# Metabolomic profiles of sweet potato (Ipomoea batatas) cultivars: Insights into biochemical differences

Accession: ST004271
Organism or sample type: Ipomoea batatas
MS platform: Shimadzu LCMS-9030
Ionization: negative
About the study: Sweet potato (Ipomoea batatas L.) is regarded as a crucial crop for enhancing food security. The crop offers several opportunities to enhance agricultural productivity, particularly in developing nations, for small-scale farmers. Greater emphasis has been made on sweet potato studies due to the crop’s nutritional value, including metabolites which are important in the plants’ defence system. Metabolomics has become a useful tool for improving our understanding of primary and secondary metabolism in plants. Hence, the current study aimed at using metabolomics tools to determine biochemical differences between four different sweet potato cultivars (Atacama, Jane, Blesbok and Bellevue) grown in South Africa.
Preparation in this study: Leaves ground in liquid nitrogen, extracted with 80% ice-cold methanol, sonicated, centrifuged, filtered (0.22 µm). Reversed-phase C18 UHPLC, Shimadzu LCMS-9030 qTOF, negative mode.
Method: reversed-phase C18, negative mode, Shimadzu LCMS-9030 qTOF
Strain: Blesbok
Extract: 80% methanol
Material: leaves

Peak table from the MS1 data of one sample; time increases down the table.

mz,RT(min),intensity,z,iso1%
582.4677,7.76,1.0e3,-,-
582.4138,7.76,1.0e3,-,-
483.6514,7.76,8.3e2,-,-
710.4867,7.76,9.7e2,-,-
482.3553,7.76,1.1e3,-,-
598.3094,7.77,2.9e3,1,25
650.2927,7.77,1.1e3,-,-
481.8097,7.77,8.8e2,-,-
624.2648,7.77,8.6e2,-,-
581.4184,7.77,1.3e3,-,-
629.2403,7.78,1.4e3,-,-
313.2392,7.78,9.8e2,-,-
549.4013,7.78,8.8e2,-,-
608.2608,7.78,3.1e3,-,-
481.3775,7.79,1.5e3,-,-
193.0505,7.79,8.7e2,-,-
299.2592,7.79,8.5e2,-,-
837.4847,7.79,1.4e3,-,-
581.1327,7.79,1.3e3,-,-
549.3114,7.79,2.4e3,-,-
484.3993,7.80,1.4e3,-,-
687.2331,7.80,8.5e2,-,-
484.4201,7.80,9.8e2,-,-
609.2638,7.80,8.7e2,-,-
435.2524,7.80,2.6e3,-,-
533.2892,7.80,8.3e2,-,-
442.1677,7.81,1.4e3,-,-
615.2935,7.81,2.2e3,1,35
447.3783,7.82,2.8e3,-,-
112.9853,7.82,9.0e2,-,-
436.2559,7.82,8.4e2,-,-
448.3786,7.82,2.5e3,-,-
403.1645,7.82,2.4e3,1,23
384.1616,7.82,1.7e3,-,-
448.2229,7.82,8.3e2,-,-
582.1966,7.83,9.2e2,-,-
374.1327,7.83,3.2e3,-,-
337.2060,7.83,1.8e3,-,-
581.1831,7.83,2.4e3,-,-
447.8856,7.83,1.8e3,-,-
547.4248,7.83,1.5e3,-,-
255.2329,7.84,8.4e2,-,-
375.1346,7.84,1.3e3,-,-
581.4320,7.85,1.9e3,-,-
376.1302,7.85,1.3e3,-,-
448.4672,7.85,1.3e3,-,-
651.2151,7.85,1.4e3,-,-
505.2110,7.85,2.5e3,-,-
134.8943,7.85,2.1e3,-,-
587.1709,7.85,1.5e3,-,-
653.3036,7.86,1.1e3,1,43
582.1478,7.86,9.9e2,-,-
601.1864,7.86,2.6e3,1,52
647.2303,7.86,1.3e3,-,-
448.6911,7.86,2.7e3,-,-
953.5171,7.86,1.4e3,-,-
547.4351,7.86,1.2e3,-,-
581.4158,7.87,1.2e3,-,-
449.3502,7.87,1.1e3,-,-
280.1753,7.87,2.6e3,-,-
546.1773,7.87,1.4e3,-,-
567.2109,7.87,1.4e3,-,-
449.7473,7.87,1.3e3,-,-
985.4836,7.87,1.2e3,1,56
695.3214,7.87,8.7e2,-,-
447.4481,7.88,2.3e3,-,-
447.4355,7.88,2.0e3,-,-
517.2462,7.88,1.4e3,-,-
615.1663,7.88,1.3e3,-,-
569.1573,7.88,1.2e3,-,-
450.1710,7.88,8.4e2,-,-
995.5677,7.88,8.4e2,-,-
448.6658,7.88,2.3e3,-,-
530.1754,7.88,2.0e3,1,42
449.2240,7.88,1.6e3,-,-
483.4086,7.88,1.0e3,-,-
449.8043,7.88,9.3e2,-,-
447.6208,7.88,2.3e3,-,-
447.9922,7.88,2.2e3,-,-
448.5403,7.88,2.2e3,-,-
447.6373,7.88,2.0e3,-,-
449.1425,7.88,1.2e3,-,-
447.1728,7.89,2.3e3,-,-
280.2365,7.89,1.9e3,-,-
421.9639,7.89,9.8e2,-,-
450.0356,7.89,9.2e2,2,74
447.1986,7.89,2.4e3,-,-
545.1835,7.89,2.0e3,-,-
421.7094,7.89,1.1e3,-,-
421.4356,7.89,8.4e2,2,81
447.9404,7.89,3.2e3,-,-
448.5131,7.89,2.6e3,-,-
449.5992,7.89,1.7e3,-,-
449.0553,7.90,1.7e3,-,-
568.1507,7.90,1.6e3,-,-
421.6673,7.90,1.8e3,-,-
483.3915,7.90,1.7e3,-,-
447.1444,7.90,9.0e2,-,-
448.5657,7.91,1.8e3,-,-
449.0216,7.91,1.6e3,-,-
450.0047,7.91,9.3e2,-,-
422.3428,7.91,2.6e3,-,-
421.6391,7.91,1.3e3,-,-
422.1792,7.91,1.3e3,-,-
546.2331,7.91,1.0e3,-,-
421.5621,7.91,8.9e2,-,-
448.7170,7.92,2.5e3,-,-
450.1035,7.92,1.0e3,-,-
449.7398,7.92,9.3e2,-,-
545.2300,7.92,3.1e3,-,-
449.7587,7.92,1.7e3,-,-
483.3804,7.92,1.0e3,-,-
445.3790,7.92,1.0e3,-,-
422.1337,7.92,8.6e2,-,-
448.8565,7.92,2.6e3,-,-
449.3670,7.92,1.1e3,1,46
449.5170,7.92,1.1e3,-,-
519.1679,7.92,1.0e3,-,-
588.1789,7.93,1.9e3,-,-
421.4582,7.93,1.9e3,-,-
422.0635,7.93,1.2e3,-,-
448.0399,7.93,3.0e3,-,-
449.1657,7.93,1.8e3,-,-
447.8397,7.94,1.5e3,-,-
421.7730,7.94,1.5e3,-,-
450.0685,7.94,9.4e2,-,-
447.9921,7.94,2.0e3,-,-
448.8869,7.94,1.7e3,-,-
550.1819,7.94,1.3e3,-,-
893.4864,7.94,1.5e3,-,-
421.9160,7.94,1.2e3,2,43
421.8518,7.95,1.4e3,-,-
448.9912,7.95,1.3e3,-,-
449.7460,7.95,1.3e3,-,-
421.4739,7.95,1.1e3,-,-
449.1197,7.95,2.1e3,-,-
422.3854,7.95,1.9e3,-,-
483.3935,7.95,1.1e3,-,-
447.7452,7.95,3.0e3,-,-
448.5906,7.95,2.4e3,-,-
422.5995,7.95,2.1e3,-,-
959.4677,7.95,9.9e2,-,-
422.3614,7.96,2.6e3,-,-
421.7610,7.96,1.7e3,-,-
422.0739,7.96,1.5e3,-,-
421.8988,7.96,1.7e3,-,-
422.3264,7.96,1.2e3,-,-
449.3933,7.96,1.2e3,-,-
448.9629,7.96,1.1e3,-,-
447.6209,7.97,2.2e3,-,-
184.9803,7.97,1.1e3,-,-
447.4962,7.97,2.3e3,-,-
959.5977,7.97,2.2e3,1,60
448.4872,7.97,1.5e3,-,-
421.7296,7.97,1.4e3,-,-
280.1666,7.97,2.7e3,-,-
421.8375,7.97,2.1e3,-,-
421.8275,7.98,1.9e3,-,-
421.6852,7.98,9.2e2,-,-
563.1705,7.98,8.7e2,-,-
448.7936,7.98,2.5e3,-,-
540.1365,7.98,2.2e3,-,-
421.8793,7.98,1.8e3,-,-
421.9421,7.98,1.2e3,-,-
504.1594,7.99,1.3e3,-,-
422.0138,7.99,1.1e3,-,-
421.6987,7.99,1.9e3,-,-
421.5046,7.99,8.9e2,-,-
541.1402,8.00,9.8e2,-,-
381.1749,8.00,9.1e2,-,-
542.1351,8.00,1.1e3,-,-
551.1751,8.00,8.4e2,-,-
421.5376,8.00,1.9e3,2,52
576.1788,8.00,1.3e3,-,-
448.4126,8.01,2.8e3,-,-
421.7465,8.01,1.9e3,-,-
423.1794,8.01,8.9e2,-,-
448.3926,8.01,2.7e3,-,-
447.9180,8.01,2.7e3,-,-
421.8579,8.01,2.6e3,-,-
447.6209,8.01,2.3e3,-,-
448.4411,8.01,1.9e3,-,-
449.0889,8.01,1.6e3,-,-
422.6326,8.01,1.4e3,-,-
449.6308,8.01,1.4e3,2,77
253.2176,8.01,1.4e3,-,-
507.2103,8.01,9.9e2,-,-
589.1819,8.01,9.0e2,-,-
448.0887,8.02,3.0e3,-,-
447.6695,8.02,2.7e3,-,-
448.7405,8.02,2.5e3,-,-
422.3378,8.02,2.0e3,-,-
421.5649,8.02,1.5e3,-,-
422.4866,8.02,1.5e3,-,-
449.6907,8.02,1.3e3,-,-
422.7607,8.02,1.2e3,-,-
448.8226,8.02,1.9e3,-,-
422.7058,8.02,1.7e3,-,-
422.7320,8.02,1.5e3,3,54
532.2299,8.02,1.2e3,-,-
